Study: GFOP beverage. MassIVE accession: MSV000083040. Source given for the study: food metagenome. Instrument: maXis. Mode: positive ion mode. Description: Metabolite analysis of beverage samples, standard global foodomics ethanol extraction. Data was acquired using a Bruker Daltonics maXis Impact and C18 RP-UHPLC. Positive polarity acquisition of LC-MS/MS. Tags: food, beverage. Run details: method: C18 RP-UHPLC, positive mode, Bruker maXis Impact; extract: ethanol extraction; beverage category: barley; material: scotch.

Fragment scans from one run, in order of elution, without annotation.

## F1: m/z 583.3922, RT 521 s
major: m/z 583.3934
minor: m/z 447.2912

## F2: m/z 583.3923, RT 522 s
major: m/z 583.3918
minor: m/z 447.2932

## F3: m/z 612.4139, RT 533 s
major: m/z 612.4123
minor: m/z 117.0911

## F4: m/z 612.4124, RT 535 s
major: m/z 612.4128
minor: m/z 389.2487	505.3360

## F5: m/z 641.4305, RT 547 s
major: m/z 641.4364
minor: m/z 505.3353	389.2526	447.2800

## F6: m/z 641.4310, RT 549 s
major: m/z 641.4346
minor: m/z 389.2526	283.2628

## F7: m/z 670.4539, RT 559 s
major: m/z 670.4544
minor: m/z 622.0302	447.3002

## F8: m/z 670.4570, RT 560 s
major: m/z 670.4533
minor: m/z 389.2480	447.2979	505.3301

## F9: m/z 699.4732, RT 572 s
major: m/z 699.4764
minor: m/z 203.0551	331.2136	371.2357

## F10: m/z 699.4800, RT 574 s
major: m/z 699.4764
minor: m/z 505.3328

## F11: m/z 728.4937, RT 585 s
major: m/z 728.4960
minor: m/z 337.1143	117.0920	505.3307	331.2125

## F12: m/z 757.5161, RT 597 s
major: m/z 757.5179
minor: m/z 184.0749	175.1362	389.2466	755.4494

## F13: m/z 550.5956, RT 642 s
major: m/z 550.5939
minor: m/z 298.3123	494.0063	203.0512

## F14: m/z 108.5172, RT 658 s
major: m/z 108.5183

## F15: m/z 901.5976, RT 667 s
major: m/z 901.5955
minor: m/z 591.3719	417.2469	157.1223	475.2924	533.3370	899.1201	881.5851	649.4114	707.4531	190.9047	899.6070	99.0822	231.0849	87.0449	418.2507	175.1300	765.4946	592.3710	823.5403	337.1007	229.1428	705.4431	650.4256

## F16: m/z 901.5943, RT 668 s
major: m/z 901.5956
minor: m/z 533.3253	591.3720	200.1198	899.6155	417.2487	649.4203	899.1187	475.2839	765.5048	87.0441	707.4603	337.1064	231.0814	229.1471	881.5820	190.9013	157.1232	115.0763	766.4948	206.1408	258.1585	882.5728

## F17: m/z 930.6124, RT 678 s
major: m/z 930.6153
minor: m/z 649.4113	928.6338	475.2860	928.1402	157.1207	591.3788	533.3315	200.1198	765.4986	823.5265	115.0752	881.5785	907.6040	258.1648	203.1313	261.1704	417.2462	175.1341	882.5745	707.4530	87.0435

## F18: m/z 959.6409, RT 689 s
major: m/z 959.6418
minor: m/z 533.3297	957.1633	957.6678	649.4232	765.4938	881.5958	417.2523	823.5371	939.6312	475.2885	591.3859	563.3737	766.5020	707.4636	81.0325	87.0450	99.0809	157.1231	190.9042

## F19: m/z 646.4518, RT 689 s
major: m/z 389.2458	365.1078	337.1078	632.4307	337.0765

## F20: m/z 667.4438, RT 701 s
major: m/z 667.4481
minor: m/z 476.2939	409.2710	203.0537	417.2507	365.1116

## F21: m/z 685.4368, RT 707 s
major: m/z 685.4349
minor: m/z 685.3087

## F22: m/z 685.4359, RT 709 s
major: m/z 685.4355
minor: m/z 665.4645

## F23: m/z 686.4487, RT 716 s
major: m/z 686.4479
minor: m/z 670.7860	190.9026	683.4352	671.1182	417.2460	394.2494	533.3237	671.4656	385.2449	481.3152

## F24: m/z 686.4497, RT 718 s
major: m/z 686.4484
minor: m/z 135.0044	671.1251	510.3135	683.4298	670.7872	621.4215	476.2943	679.4562	417.2459	591.3690	452.8016	559.5109	184.9814

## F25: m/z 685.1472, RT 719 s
major: m/z 671.1134	475.2912	683.4310	559.5146	481.8091	452.2847	670.7929	671.4412

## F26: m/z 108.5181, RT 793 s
major: m/z 57.9381	97.0100	88.0056
moderate: m/z 101.9500	90.9464

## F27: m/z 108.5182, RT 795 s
major: m/z 57.9390	97.0101	99.9501	101.9505
moderate: m/z 88.0063	90.9480	106.0159	72.9357

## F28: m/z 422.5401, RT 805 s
major: m/z 149.0137	131.0031	167.0240
moderate: m/z 376.5175	317.4964

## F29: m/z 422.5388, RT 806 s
major: m/z 149.0111	131.0034	297.4859
moderate: m/z 167.0233	337.4973	306.4905	376.5095	328.4947	317.4973
